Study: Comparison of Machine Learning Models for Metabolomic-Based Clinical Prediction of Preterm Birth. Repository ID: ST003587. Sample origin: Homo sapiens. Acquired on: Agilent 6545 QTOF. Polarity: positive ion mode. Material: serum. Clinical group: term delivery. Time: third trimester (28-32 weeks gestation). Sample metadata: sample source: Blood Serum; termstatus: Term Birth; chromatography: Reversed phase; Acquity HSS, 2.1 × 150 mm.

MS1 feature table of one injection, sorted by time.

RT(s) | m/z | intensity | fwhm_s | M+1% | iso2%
574 | 482.323 | 3.3e3 | 5 | - | -
574 | 357.278 | 1.3e3 | 4 | 24 | -
574 | 504.305 | 1.3e3 | 5 | - | -
574 | 260.639 | 1.0e3 | 4 | 31 | -
574 | 568.337 | 1.0e3 | 4 | 35 | -
574 | 389.265 | 6.2e2 | 7 | - | -
575 | 566.320 | 4.1e3 | 5 | 28 | -
575 | 373.197 | 1.1e3 | 5 | 25 | -
575 | 291.646 | 3.0e3 | 4 | 30 | -
576 | 622.389 | 1.7e3 | 11 | 68 | -
576 | 458.811 | 1.3e3 | 12 | 57 | -
576 | 377.191 | 6.5e2 | 5 | - | -
576 | 347.161 | 1.1e3 | 3 | - | -
577 | 168.578 | 1.1e3 | 4 | - | -
577 | 450.297 | 7.9e2 | 12 | - | -
577 | 899.588 | 5.9e2 | 13 | - | -
577 | 347.180 | 7.2e2 | 6 | - | -
577 | 189.091 | 6.9e2 | 4 | - | -
577 | 428.285 | 6.5e2 | 10 | - | -
577 | 597.897 | 6.5e2 | 12 | 65 | -
577 | 600.877 | 1.4e3 | 11 | - | -
578 | 271.137 | 1.4e3 | 6 | - | -
578 | 485.309 | 1.3e3 | 6 | - | -
578 | 250.179 | 7.8e2 | 10 | - | -
578 | 311.126 | 7.8e2 | 4 | - | -
578 | 481.276 | 2.2e3 | 3 | 26 | -
578 | 547.283 | 1.3e3 | 3 | - | -
578 | 313.096 | 9.1e2 | 4 | - | -
578 | 572.435 | 6.2e2 | 10 | - | -
578 | 285.101 | 6.0e2 | 4 | - | -
578 | 527.307 | 1.5e3 | 6 | - | -
578 | 367.207 | 1.2e3 | 3 | - | -
578 | 548.276 | 9.6e2 | 4 | - | -
579 | 500.273 | 2.3e3 | 3 | 28 | -
579 | 258.623 | 1.5e3 | 4 | 38 | -
579 | 335.217 | 7.1e2 | 5 | - | -
579 | 448.288 | 6.2e2 | 3 | - | -
579 | 600.375 | 2.2e3 | 12 | 25 | -
579 | 317.171 | 1.3e3 | 4 | - | -
579 | 513.244 | 7.7e2 | 3 | - | -
579 | 282.623 | 7.6e2 | 3 | - | -
579 | 333.166 | 8.3e2 | 5 | - | -
580 | 425.213 | 1.2e3 | 5 | 25 | -
580 | 436.798 | 1.3e3 | 8 | 46 | -
580 | 270.623 | 1.2e3 | 3 | - | -
580 | 524.273 | 1.7e3 | 3 | - | -
581 | 578.362 | 2.8e3 | 13 | 60 | -
581 | 271.168 | 9.0e2 | 3 | - | -
581 | 575.885 | 8.2e2 | 12 | - | -
581 | 503.320 | 8.6e2 | 6 | - | -
581 | 140.068 | 2.0e3 | 2 | - | -
581 | 294.206 | 1.6e3 | 3 | - | -
582 | 627.298 | 2.7e3 | 6 | - | -
582 | 855.563 | 1.4e3 | 11 | 50 | -
582 | 271.657 | 7.9e2 | 6 | - | -
582 | 289.631 | 1.6e3 | 6 | - | -
582 | 287.129 | 1.5e3 | 6 | 26 | -
582 | 287.632 | 1.5e3 | 5 | 26 | -
582 | 303.646 | 1.1e3 | 4 | 32 | -
583 | 610.307 | 4.5e3 | 4 | 22 | -
583 | 288.632 | 4.1e3 | 6 | - | -
583 | 798.977 | 1.8e3 | 3 | 77 | -
583 | 548.298 | 1.3e3 | 4 | 69 | -
583 | 558.292 | 1.2e3 | 5 | - | -
583 | 621.280 | 1.0e3 | 7 | 31 | -
583 | 546.795 | 9.9e2 | 4 | 93 | -
583 | 619.255 | 6.8e2 | 6 | - | -
583 | 281.643 | 6.7e2 | 6 | - | -
583 | 844.475 | 6.0e2 | 4 | 111 | -
583 | 200.201 | 4.5e3 | 4 | 15 | -
583 | 801.986 | 3.3e3 | 3 | 104 | -
583 | 604.290 | 1.6e3 | 6 | 30 | -
583 | 550.302 | 9.0e2 | 4 | 79 | -
583 | 607.400 | 1.1e3 | 4 | 34 | -
584 | 811.537 | 2.4e3 | 9 | - | -
584 | 810.977 | 1.0e3 | 3 | 88 | -
584 | 559.295 | 8.2e2 | 4 | - | -
584 | 813.986 | 2.0e3 | 4 | 92 | -
584 | 563.374 | 1.7e3 | 4 | 31 | -
584 | 289.134 | 1.3e3 | 6 | - | -
584 | 825.985 | 8.0e2 | 4 | 89 | -
584 | 563.312 | 1.1e3 | 5 | 69 | -
584 | 560.297 | 8.9e2 | 5 | 57 | -
585 | 551.312 | 4.3e3 | 4 | 59 | -
585 | 812.540 | 8.5e2 | 10 | - | -
585 | 634.307 | 8.0e2 | 5 | 43 | -
585 | 519.348 | 2.5e3 | 3 | - | -
585 | 972.576 | 1.7e3 | 3 | 43 | -
585 | 558.793 | 6.1e2 | 5 | 48 | -
585 | 562.301 | 5.8e2 | 4 | - | -
585 | 628.297 | 8.9e2 | 8 | - | -
586 | 475.322 | 3.5e3 | 4 | 24 | -
586 | 300.632 | 1.4e3 | 6 | 35 | -
586 | 651.297 | 8.8e2 | 5 | - | -
586 | 493.275 | 8.2e2 | 4 | - | -
586 | 470.367 | 6.5e2 | 3 | - | -
587 | 417.764 | 1.9e3 | 13 | - | -
587 | 219.195 | 1.2e3 | 4 | - | -
587 | 140.068 | 1.9e3 | 4 | - | -
587 | 553.871 | 1.1e3 | 13 | - | -
588 | 471.287 | 7.0e2 | 11 | - | -
588 | 325.176 | 6.5e2 | 5 | - | -
588 | 417.263 | 4.3e3 | 15 | 13 | -
588 | 556.349 | 3.7e3 | 13 | 60 | -
588 | 327.213 | 1.0e3 | 4 | - | -
588 | 414.785 | 9.5e2 | 14 | 40 | -
588 | 511.250 | 1.6e3 | 6 | 25 | -
588 | 554.373 | 6.3e2 | 13 | - | -
589 | 363.177 | 1.1e3 | 5 | - | -
589 | 149.023 | 8.4e2 | 4 | - | -
589 | 454.290 | 1.4e3 | 4 | 31 | -
589 | 695.436 | 7.6e2 | 12 | - | -
590 | 249.182 | 1.2e3 | 17 | - | -
590 | 535.339 | 1.0e3 | 13 | - | -
590 | 347.160 | 9.8e2 | 5 | - | -
590 | 453.280 | 6.8e2 | 5 | - | -
590 | 202.591 | 1.6e3 | 4 | - | -
590 | 437.192 | 2.2e3 | 4 | - | -
590 | 347.181 | 1.8e3 | 4 | 17 | -
590 | 307.187 | 8.3e2 | 3 | - | -
591 | 767.511 | 3.6e3 | 10 | 34 | -
591 | 391.163 | 2.0e3 | 4 | 18 | -
591 | 223.104 | 6.0e2 | 4 | - | -
591 | 311.197 | 2.1e3 | 4 | 18 | -
591 | 531.858 | 1.5e3 | 12 | 56 | -
592 | 395.250 | 4.0e3 | 11 | 44 | -
592 | 263.197 | 9.6e2 | 5 | - | -
592 | 534.838 | 3.1e3 | 11 | - | -
592 | 379.208 | 1.3e3 | 3 | - | -
592 | 673.924 | 9.0e2 | 11 | - | -
594 | 508.337 | 7.7e2 | 6 | - | -
594 | 381.223 | 1.3e3 | 6 | 26 | -
594 | 271.187 | 1.3e3 | 4 | - | -
594 | 673.423 | 1.1e3 | 13 | - | -
594 | 510.347 | 9.6e2 | 13 | - | -
594 | 512.825 | 3.6e3 | 12 | - | -
594 | 297.145 | 9.0e2 | 5 | - | -
595 | 434.224 | 3.2e3 | 3 | 20 | -
595 | 456.946 | 6.3e2 | 10 | - | -
595 | 513.326 | 1.1e3 | 13 | - | -
595 | 490.339 | 8.0e2 | 2 | - | -
596 | 101.949 | 1.2e3 | 20 | - | -
596 | 501.332 | 8.7e2 | 12 | - | -
596 | 317.207 | 8.9e2 | 6 | - | -
596 | 373.236 | 1.1e3 | 12 | 43 | -
596 | 142.976 | 1.0e3 | 19 | - | -
596 | 365.191 | 6.3e2 | 7 | - | -
597 | 509.845 | 1.8e3 | 12 | 19 | -
597 | 651.409 | 1.7e3 | 13 | 31 | -
597 | 280.190 | 9.6e2 | 3 | - | -
597 | 648.931 | 6.2e2 | 13 | 76 | -
597 | 489.338 | 3.8e3 | 7 | - | -
597 | 315.194 | 1.0e3 | 3 | - | -
598 | 724.488 | 1.8e3 | 10 | 20 | -
598 | 310.156 | 1.5e3 | 4 | 25 | 35
598 | 651.911 | 1.2e3 | 13 | - | -
598 | 84.959 | 1.0e3 | 20 | - | -
598 | 456.611 | 7.5e2 | 11 | - | -
598 | 161.096 | 8.2e2 | 4 | - | -
598 | 206.101 | 8.0e2 | 4 | - | -
598 | 69.994 | 2.7e3 | 132 | - | -
598 | 299.161 | 2.3e3 | 3 | 15 | -
598 | 185.588 | 1.4e3 | 4 | 27 | -
598 | 568.335 | 7.9e2 | 5 | 38 | -
598 | 451.265 | 7.6e2 | 5 | - | -
598 | 393.157 | 7.0e2 | 3 | - | -
599 | 546.353 | 2.3e3 | 5 | 29 | -
599 | 332.221 | 6.5e2 | 3 | - | -
599 | 370.257 | 1.8e3 | 4 | 29 | -
599 | 194.593 | 7.7e2 | 3 | - | -
599 | 215.106 | 7.0e2 | 4 | - | -
599 | 292.653 | 6.3e2 | 6 | - | -
599 | 348.132 | 8.8e2 | 4 | - | -
600 | 487.832 | 1.9e3 | 11 | 53 | -
600 | 423.197 | 6.5e2 | 7 | - | -
600 | 570.354 | 1.2e3 | 5 | 36 | -
600 | 479.319 | 9.2e2 | 12 | 55 | -
600 | 124.964 | 7.5e2 | 23 | - | -
601 | 437.211 | 9.0e2 | 4 | - | -
601 | 519.985 | 6.6e2 | 11 | - | -
601 | 629.396 | 2.4e3 | 13 | 65 | -
602 | 278.145 | 5.8e2 | 5 | - | -
602 | 476.273 | 3.3e3 | 4 | 20 | -
602 | 246.623 | 2.0e3 | 4 | 24 | -
602 | 331.187 | 1.9e3 | 7 | 23 | -
602 | 539.318 | 4.9e3 | 5 | - | -
602 | 495.292 | 9.5e2 | 3 | 33 | -
603 | 269.208 | 1.5e3 | 11 | 18 | -
603 | 626.918 | 7.4e2 | 13 | 75 | -
603 | 107.966 | 6.9e2 | 17 | - | -
603 | 201.976 | 6.1e2 | 19 | - | -
603 | 505.309 | 1.0e3 | 7 | - | -
603 | 313.233 | 8.2e2 | 9 | - | -
604 | 327.192 | 1.4e3 | 5 | 21 | -
604 | 429.141 | 7.7e2 | 4 | - | -
604 | 235.167 | 6.4e2 | 5 | - | -
604 | 607.383 | 3.4e3 | 12 | 63 | -
604 | 465.819 | 1.7e3 | 13 | 49 | -
604 | 674.502 | 6.1e2 | 11 | - | -
604 | 608.386 | 8.0e2 | 12 | - | -
604 | 305.208 | 7.1e2 | 11 | - | -
604 | 349.161 | 6.6e2 | 3 | - | -
605 | 329.207 | 1.9e3 | 5 | - | -
605 | 457.305 | 9.2e2 | 13 | - | -
605 | 279.194 | 9.2e2 | 4 | - | -
605 | 605.407 | 6.3e2 | 14 | 49 | -
605 | 343.223 | 8.3e2 | 3 | - | -
605 | 583.347 | 8.0e2 | 6 | - | -
606 | 140.068 | 2.1e3 | 2 | - | -
606 | 459.354 | 1.5e3 | 4 | 40 | -
606 | 597.280 | 1.1e3 | 8 | - | -
606 | 604.905 | 9.9e2 | 12 | - | -
606 | 525.298 | 8.7e2 | 5 | - | -
607 | 268.649 | 1.3e3 | 8 | - | -
607 | 962.592 | 1.3e3 | 3 | 42 | -
607 | 765.986 | 3.5e3 | 4 | 85 | -
607 | 297.146 | 3.0e3 | 7 | 43 | -
607 | 603.297 | 2.7e3 | 6 | 23 | -
607 | 580.290 | 1.5e3 | 8 | 30 | -
607 | 295.642 | 9.5e2 | 6 | - | -
607 | 313.670 | 5.9e2 | 8 | - | -
607 | 724.457 | 5.8e2 | 12 | - | -
607 | 586.307 | 3.9e3 | 5 | 24 | -
607 | 524.298 | 1.6e3 | 5 | 69 | -
607 | 276.633 | 1.1e3 | 7 | - | -
607 | 534.292 | 9.7e2 | 4 | - | -
607 | 296.145 | 9.5e2 | 6 | - | -
607 | 522.795 | 7.9e2 | 5 | 82 | -
607 | 280.171 | 6.7e2 | 5 | - | -
608 | 762.977 | 1.3e3 | 4 | 92 | -
608 | 298.144 | 1.3e3 | 7 | - | -
608 | 526.302 | 8.8e2 | 5 | 60 | -
608 | 808.474 | 7.8e2 | 4 | 79 | -
608 | 913.604 | 1.1e3 | 7 | 47 | -
608 | 214.216 | 9.2e2 | 4 | - | -
608 | 790.993 | 9.0e2 | 4 | 100 | -
608 | 595.255 | 6.2e2 | 8 | 57 | -
608 | 540.319 | 1.6e3 | 6 | 56 | -
609 | 307.166 | 6.8e2 | 5 | - | -
609 | 309.182 | 3.8e3 | 5 | 17 | -
609 | 292.654 | 2.5e3 | 6 | 32 | -
609 | 98.984 | 1.4e3 | 5 | - | -
609 | 445.312 | 1.2e3 | 7 | - | -
610 | 582.892 | 1.2e3 | 14 | 66 | -
610 | 585.370 | 3.9e3 | 14 | - | -
610 | 267.171 | 3.2e3 | 4 | - | -
610 | 312.228 | 8.9e2 | 4 | - | -
610 | 574.379 | 5.9e2 | 12 | - | -
611 | 870.582 | 5.8e2 | 12 | - | -
611 | 585.872 | 2.4e3 | 14 | 38 | -
612 | 869.578 | 1.5e3 | 11 | - | -
612 | 490.634 | 7.6e2 | 14 | 75 | -
612 | 605.327 | 6.3e2 | 3 | - | -
612 | 702.945 | 6.5e2 | 11 | 54 | -
612 | 443.806 | 1.5e3 | 11 | 53 | -
612 | 365.192 | 1.5e3 | 5 | - | -
613 | 702.443 | 8.0e2 | 12 | - | -
613 | 435.293 | 7.3e2 | 10 | - | -
613 | 476.293 | 6.8e2 | 15 | - | -
614 | 447.286 | 9.2e2 | 12 | - | -
614 | 564.360 | 1.1e3 | 12 | - | -
614 | 554.008 | 6.1e2 | 11 | - | -
614 | 544.336 | 2.8e3 | 6 | 25 | -
614 | 319.223 | 1.9e3 | 6 | 27 | -
615 | 280.654 | 2.0e3 | 5 | 36 | -
615 | 560.879 | 1.5e3 | 12 | 56 | -
615 | 475.959 | 7.9e2 | 11 | - | -
615 | 552.364 | 9.6e2 | 13 | - | -
615 | 461.283 | 8.1e2 | 13 | - | -
616 | 680.431 | 1.2e3 | 14 | - | -
617 | 680.932 | 9.3e2 | 12 | - | -
618 | 293.207 | 1.2e3 | 7 | - | -
618 | 530.353 | 8.5e2 | 13 | - | -
618 | 826.556 | 8.0e2 | 10 | - | -
618 | 204.138 | 1.9e3 | 4 | - | -
618 | 511.286 | 1.0e3 | 4 | 26 | -
618 | 425.277 | 6.8e2 | 14 | - | -
618 | 281.210 | 6.8e2 | 4 | - | -
618 | 372.273 | 2.5e3 | 3 | 22 | -
618 | 203.599 | 1.3e3 | 4 | 27 | -
618 | 142.976 | 1.1e3 | 14 | - | -
618 | 353.228 | 6.1e2 | 3 | - | -
618 | 243.135 | 6.1e2 | 7 | - | -
619 | 825.552 | 2.0e3 | 12 | - | -
619 | 371.179 | 6.7e2 | 4 | - | -
619 | 538.866 | 1.6e3 | 12 | - | -
620 | 331.223 | 1.3e3 | 4 | - | -
620 | 263.197 | 9.0e2 | 14 | - | -
620 | 665.440 | 7.4e2 | 4 | 39 | -
620 | 253.106 | 7.3e2 | 4 | - | -
620 | 421.793 | 1.2e3 | 10 | 42 | -
620 | 655.939 | 6.1e2 | 12 | - | -
620 | 480.307 | 4.0e3 | 4 | 21 | -
620 | 539.367 | 1.2e3 | 11 | - | -
620 | 259.631 | 9.0e2 | 3 | - | -
620 | 413.280 | 6.0e2 | 11 | - | -
621 | 347.265 | 2.1e3 | 3 | 20 | -
621 | 502.288 | 1.1e3 | 4 | 25 | -
621 | 592.409 | 9.1e2 | 10 | - | -
621 | 621.416 | 1.3e3 | 4 | 32 | -
621 | 178.088 | 1.3e3 | 3 | - | -
622 | 591.406 | 3.9e3 | 8 | - | -
622 | 416.164 | 7.5e2 | 3 | - | -
622 | 333.166 | 7.1e2 | 4 | - | -
622 | 460.277 | 6.7e2 | 5 | - | -
622 | 393.157 | 6.4e2 | 3 | - | -
622 | 354.262 | 6.2e2 | 4 | - | -
622 | 331.187 | 4.7e3 | 3 | 17 | -
622 | 194.593 | 3.3e3 | 4 | 30 | -
622 | 438.296 | 2.4e3 | 4 | 26 | -
622 | 577.392 | 2.0e3 | 3 | 25 | -
622 | 658.417 | 1.9e3 | 14 | 75 | -
623 | 399.174 | 1.1e3 | 4 | - | -
623 | 277.213 | 5.9e2 | 8 | - | -
623 | 249.184 | 1.5e3 | 4 | - | -
623 | 335.181 | 9.8e2 | 3 | - | -
623 | 224.093 | 6.3e2 | 4 | - | -
624 | 367.244 | 8.9e2 | 3 | - | -
624 | 524.657 | 6.4e2 | 14 | - | -
624 | 533.364 | 4.3e3 | 3 | 20 | -
624 | 569.299 | 1.8e3 | 3 | 31 | -
624 | 575.315 | 1.3e3 | 3 | 29 | -
624 | 528.408 | 6.4e2 | 4 | - | -
624 | 548.378 | 4.7e3 | 3 | 26 | 6
624 | 285.153 | 4.6e3 | 3 | 27 | -
624 | 513.340 | 2.2e3 | 3 | 30 | -
624 | 402.759 | 1.2e3 | 13 | - | -
624 | 285.203 | 9.7e2 | 4 | - | -
624 | 587.271 | 6.9e2 | 4 | - | -
625 | 576.409 | 3.6e3 | 3 | - | -
625 | 294.139 | 9.5e2 | 4 | - | -
625 | 365.135 | 9.0e2 | 4 | - | -
625 | 484.382 | 8.0e2 | 4 | - | -
625 | 489.338 | 5.0e3 | 4 | 19 | -
625 | 508.338 | 1.0e3 | 11 | - | -
625 | 513.244 | 6.7e2 | 4 | - | -
625 | 781.526 | 2.9e3 | 10 | - | -
625 | 636.906 | 1.7e3 | 13 | 43 | -
625 | 517.354 | 9.9e2 | 12 | - | -
625 | 341.207 | 7.2e2 | 7 | - | -
626 | 519.833 | 3.2e3 | 13 | - | -
626 | 402.258 | 2.8e3 | 13 | - | -
626 | 509.982 | 6.3e2 | 15 | - | -
626 | 290.638 | 9.0e2 | 8 | - | -
626 | 308.278 | 6.2e2 | 4 | - | -
626 | 289.641 | 2.3e3 | 5 | 37 | -
626 | 516.853 | 1.9e3 | 14 | - | -
626 | 140.068 | 1.7e3 | 5 | - | -
626 | 633.926 | 9.1e2 | 13 | 66 | -
626 | 247.226 | 8.6e2 | 3 | - | -
626 | 623.297 | 8.5e2 | 7 | 34 | -
626 | 440.356 | 7.1e2 | 4 | - | -
627 | 533.148 | 1.2e3 | 3 | - | -
627 | 782.529 | 1.0e3 | 12 | - | -
627 | 636.404 | 2.6e3 | 14 | - | -
627 | 336.310 | 7.9e2 | 4 | - | -
627 | 629.313 | 7.4e2 | 6 | - | -
627 | 612.322 | 7.2e2 | 7 | - | -
627 | 451.228 | 1.9e3 | 3 | 22 | -
627 | 104.106 | 1.7e3 | 6 | - | -
627 | 606.306 | 6.7e2 | 7 | - | -
627 | 550.315 | 6.1e2 | 5 | 57 | -
628 | 352.304 | 6.1e2 | 4 | - | -
628 | 480.343 | 1.5e3 | 6 | - | -
629 | 545.378 | 1.6e3 | 3 | 27 | -
629 | 327.249 | 1.4e3 | 5 | - | -
629 | 502.326 | 5.9e2 | 6 | - | -
629 | 597.359 | 7.2e2 | 5 | - | -
629 | 482.359 | 2.3e3 | 6 | 24 | -
629 | 203.107 | 1.8e3 | 4 | - | -
629 | 318.062 | 7.8e2 | 4 | - | -
629 | 353.228 | 7.5e2 | 4 | - | -
630 | 504.350 | 3.8e3 | 4 | 26 | -
630 | 315.134 | 3.7e3 | 4 | 19 | -
630 | 161.096 | 3.6e3 | 4 | 15 | -
630 | 277.179 | 2.1e3 | 4 | 16 | -
630 | 503.257 | 1.2e3 | 3 | - | -
630 | 497.242 | 1.2e3 | 3 | 32 | -
630 | 418.740 | 1.1e3 | 3 | 66 | -
630 | 259.063 | 9.8e2 | 4 | - | -
630 | 361.131 | 8.7e2 | 4 | - | -
630 | 441.283 | 6.8e2 | 4 | - | -
630 | 387.209 | 5.8e2 | 3 | - | -
630 | 575.333 | 4.8e3 | 3 | 27 | -
630 | 199.093 | 2.0e3 | 4 | 28 | -
630 | 57.069 | 1.3e3 | 4 | - | -
630 | 367.148 | 1.1e3 | 4 | - | -
630 | 300.089 | 8.9e2 | 3 | - | -
630 | 178.581 | 7.6e2 | 4 | - | -
630 | 258.111 | 6.3e2 | 4 | - | -
630 | 175.111 | 6.3e2 | 4 | - | -
630 | 497.819 | 3.2e3 | 12 | - | -
630 | 249.124 | 2.3e3 | 4 | 27 | -
631 | 495.641 | 6.6e2 | 14 | - | -
631 | 379.208 | 6.3e2 | 4 | - | -
632 | 547.380 | 1.9e3 | 8 | - | -
632 | 494.840 | 1.8e3 | 13 | 22 | -
632 | 611.913 | 9.7e2 | 13 | - | -
632 | 486.326 | 8.5e2 | 11 | 63 | -
632 | 495.306 | 8.9e2 | 12 | - | -
